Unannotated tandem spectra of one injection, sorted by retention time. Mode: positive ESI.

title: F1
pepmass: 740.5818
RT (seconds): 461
      m/e    I(rel)
-------------------
  133.085      1068
  134.108       731
  141.116       731
  200.151       703
  309.277     10000
  310.281      3625
  353.305       899
  615.430       787
  723.525      2669
  724.526      1545
  725.520       955
  736.401      1040
  737.398      3456
  738.413       955
END

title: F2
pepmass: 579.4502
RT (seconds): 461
      m/e    I(rel)
-------------------
  124.078      1386
  133.086      5398
  144.074      2079
  166.091      1337
  177.113      2079
  309.284      1881
  410.301      1534
  458.784      2079
  521.351      1337
  563.499      1486
  570.913     10000
  571.411      3811
  573.894      3467
  577.414      1534
END

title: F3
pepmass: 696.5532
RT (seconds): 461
      m/e    I(rel)
-------------------
   95.085       641
  221.138       445
  309.280     10000
  310.281      2919
  311.279       498
  335.288       419
  381.113       406
  442.352       406
  486.386       406
  507.346       498
  679.499      3574
  680.503      1427
  681.505       655
  693.369       393
END

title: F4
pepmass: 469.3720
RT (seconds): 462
      m/e    I(rel)
-------------------
  133.085      1888
  157.087      3054
  175.070      1500
  177.110      2277
  213.113      5442
  215.128      1500
  239.147      2388
  299.290      1833
  310.139      1611
  449.387     10000
  450.388      4611
  453.338      1666
  467.327      1555
  467.368      1611
END

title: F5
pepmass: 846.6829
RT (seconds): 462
      m/e    I(rel)
-------------------
  105.072      7834
  115.112      7498
  137.099      4165
  173.151      6167
  174.159      6499
  224.018      4165
  227.003      4333
  231.193     10000
  431.278      5164
  505.338      4333
  765.529      7498
  766.546      5500
  808.000      4333
  829.629     10000
END

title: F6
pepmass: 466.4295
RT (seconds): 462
      m/e    I(rel)
-------------------
  133.085      1871
  151.097       462
  177.112       734
  211.240       569
  221.139       610
  239.149      3389
  240.151       618
  299.297       750
  343.323       437
  405.363       453
  411.328       651
  449.383     10000
  450.386      3809
  451.387       684
END

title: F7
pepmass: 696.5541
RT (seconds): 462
      m/e    I(rel)
-------------------
  133.085       652
  177.111       486
  227.132       358
  265.164       601
  273.263       332
  309.279     10000
  310.282      1240
  311.283       511
  337.109       307
  381.109       499
  679.497      1164
  680.505       933
  693.354       409
  694.465       486
END

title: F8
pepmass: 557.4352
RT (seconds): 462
      m/e    I(rel)
-------------------
  133.087      2978
  177.111      2791
  223.063      2513
  313.274      2651
  333.187      2000
  371.101      3907
  373.097      4000
  548.900     10000
  549.401      4791
  549.536      1768
  549.903      4235
  551.381      2606
  552.379      1814
  555.331      1861
END

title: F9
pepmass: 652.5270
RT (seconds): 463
      m/e    I(rel)
-------------------
  121.098       502
  123.114       408
  133.087       388
  189.167       313
  265.159       341
  309.278     10000
  310.283      2578
  311.289       739
  337.104      3450
  338.108       607
  365.132       341
  441.350       379
  635.470      3071
  636.477      1365
END

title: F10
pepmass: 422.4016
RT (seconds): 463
      m/e    I(rel)
-------------------
  133.087      1180
  151.094       384
  177.111      1102
  178.116       227
  189.167       222
  195.123      3450
  196.126       398
  211.240       264
  299.299       366
  405.358     10000
  406.360      2347
  407.365       495
END

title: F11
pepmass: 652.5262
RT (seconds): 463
      m/e    I(rel)
-------------------
  177.111       427
  265.164       348
  309.278     10000
  310.284      1910
  311.288       607
  335.288       382
  337.105      4741
  338.110      1371
  415.238       404
  441.366       539
  635.472      2573
  636.478       831
  637.475       450
  650.444       371
END

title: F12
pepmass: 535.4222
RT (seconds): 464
      m/e    I(rel)
-------------------
  102.068      1734
  111.116      1291
  124.078      1624
  133.085      3173
  415.273      1402
  417.242      1438
  526.887     10000
  527.383      5127
  527.888      2509
  528.396      1328
  529.372      2361
  529.865      3430
  530.362      1328
  533.350      1587
END

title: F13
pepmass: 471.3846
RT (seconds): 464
      m/e    I(rel)
-------------------
  105.066      5365
  118.967      7800
  133.099     10000
  134.089      6096
  149.061      6096
  153.089      8292
  161.100      5608
  210.134      6342
  279.237      5608
  385.239      5854
  427.069      6585
  453.338      9269
  456.361      5854
  469.343      9754
END

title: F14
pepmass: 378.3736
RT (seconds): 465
      m/e    I(rel)
-------------------
  127.148       638
  133.086      3125
  134.085       544
  142.998       591
  151.096     10000
  152.101      1120
  155.182       591
  211.239       700
  299.294       669
  339.181       871
  357.190       498
  361.331      7402
  362.332      2037
  363.336       591
END

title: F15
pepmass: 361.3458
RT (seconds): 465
      m/e    I(rel)
-------------------
   95.089       230
  105.033      4666
  106.037       637
  133.087       334
  151.097      1523
  163.075     10000
  164.077      1263
  191.180       313
  201.027       261
  222.120       230
  243.105       219
  251.175       230
  286.271       240
  339.210       334
END

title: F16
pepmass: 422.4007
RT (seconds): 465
      m/e    I(rel)
-------------------
  133.086      2265
  152.094      1019
  159.077      1057
  177.115      1548
  195.123      8645
  196.128       943
  298.262       981
  337.108       981
  337.182       943
  339.284      4680
  340.288      2302
  405.357     10000
  406.363      1811
  420.321      1170
END

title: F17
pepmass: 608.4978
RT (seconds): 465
      m/e    I(rel)
-------------------
  175.128       418
  256.232       435
  309.278     10000
  310.281      3845
  311.285       585
  327.218       502
  353.310       468
  441.362       435
  591.447      3428
  592.446      2559
  593.447       903
  595.482       485
  605.386       685
  606.434       535
END

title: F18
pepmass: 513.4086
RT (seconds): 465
      m/e    I(rel)
-------------------
  188.102      1808
  243.124      2214
  245.139      1550
  313.271      1476
  339.290      1660
  347.216      1476
  481.352      3617
  495.357      1403
  504.873     10000
  505.376      5574
  505.873      1624
  507.352      2435
  511.333      2029
  511.382      1735
END

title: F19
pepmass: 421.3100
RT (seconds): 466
      m/e    I(rel)
-------------------
  116.892       676
  171.141      1633
  189.129       704
  195.121       957
  231.223       789
  287.157       789
  289.026       732
  339.285     10000
  340.292      2226
  365.317      1323
  366.322       873
  377.314      1267
  405.359      1323
  419.306      1493
END

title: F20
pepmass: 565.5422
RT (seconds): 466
      m/e    I(rel)
-------------------
  135.114      1145
  199.168       704
  213.184      1008
  247.243      1272
  265.252     10000
  266.255      2241
  283.263      6211
  284.267      1165
  309.279      6172
  310.282      1536
  529.500       822
  530.507       949
  547.420      1536
  547.507      2162
END

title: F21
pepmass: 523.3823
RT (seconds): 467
      m/e    I(rel)
-------------------
  105.072       863
  107.089       894
  162.138       959
  191.106       798
  209.078       863
  217.158      1373
  248.212       863
  309.279     10000
  310.280      2491
  311.283      1182
  489.355       831
  503.392      2141
  521.214      1725
  521.344      9613
END

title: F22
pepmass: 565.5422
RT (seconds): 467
      m/e    I(rel)
-------------------
  135.120       810
  155.179       997
  185.117       903
  247.241      1246
  265.251     10000
  266.256      1682
  283.261      4609
  309.278      6260
  310.279      1152
  327.202      1184
  523.412       872
  529.485      1339
  547.423      1744
  547.508       841
END

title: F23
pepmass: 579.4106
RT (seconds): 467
      m/e    I(rel)
-------------------
  101.062      8333
  112.093      6944
  123.081      7226
  134.103      6113
  256.181      6113
  272.176      6667
  310.143      6944
  354.285      6944
  360.899      6667
  394.262      7226
  423.235     10000
  458.781      6113
  576.466      6390
  577.379     10000
END

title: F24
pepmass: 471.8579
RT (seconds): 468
      m/e    I(rel)
-------------------
  327.295      1405
  349.225      2289
  351.207      2048
  377.210      1366
  452.344      1566
  460.848      8555
  461.350      8032
  461.847      2450
  462.351      1486
  463.326     10000
  463.827      6465
  464.326      2771
  469.360      4177
  469.865      2008
END

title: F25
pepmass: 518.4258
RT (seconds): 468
      m/e    I(rel)
-------------------
  125.094       787
  171.103       673
  227.127      9697
  228.131      1434
  243.121      1700
  245.139     10000
  246.142      2220
  309.276       863
  313.272      9746
  314.279      1891
  481.351      1726
  482.351       825
  483.367      5483
  484.370      1752
END

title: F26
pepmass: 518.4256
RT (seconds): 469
      m/e    I(rel)
-------------------
  123.080      1375
  125.096      1392
  177.088      1220
  227.127      7476
  243.122      4004
  245.138     10000
  246.142      1838
  313.274      9624
  314.277      2852
  481.354      3420
  482.357      2251
  483.367      5498
  484.368      1460
  515.373      1255
END

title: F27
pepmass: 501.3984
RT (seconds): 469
      m/e    I(rel)
-------------------
  107.086      1536
  227.127      9805
  228.133      1307
  239.233      1503
  243.125      1569
  245.139      9185
  246.141      1340
  313.273     10000
  314.275      3726
  467.374      1438
  481.347      4707
  482.356      4443
  483.369      7485
  484.373      2418
END

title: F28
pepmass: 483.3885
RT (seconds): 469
      m/e    I(rel)
-------------------
  121.104      2232
  123.085      2411
  141.113      2946
  177.147      2321
  189.112      2143
  209.112      3662
  227.125      3570
  228.130      2411
  239.234      2589
  436.366      3393
  445.805      2143
  449.299      2857
  467.366      5444
  481.355     10000
END

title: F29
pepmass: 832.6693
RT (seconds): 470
      m/e    I(rel)
-------------------
  117.092      1010
  133.086      3226
  177.111      2611
  205.143       961
  221.136      1281
  313.310      2021
  337.101      1059
  353.218      1502
  397.243      1133
  521.340      1232
  523.358      4138
  815.608     10000
  816.617      4778
  817.607      1429
END

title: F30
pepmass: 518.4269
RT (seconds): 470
      m/e    I(rel)
-------------------
  125.095       535
  135.078       296
  227.128      6567
  228.131       786
  243.121       302
  245.138      3049
  246.143       566
  313.274      2534
  314.276      1201
  481.347       836
  482.354       478
  483.368     10000
  484.372      2314
  485.372       660
END

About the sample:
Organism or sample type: Homo sapiens
Mass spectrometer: maXis
Material: skin swab
Data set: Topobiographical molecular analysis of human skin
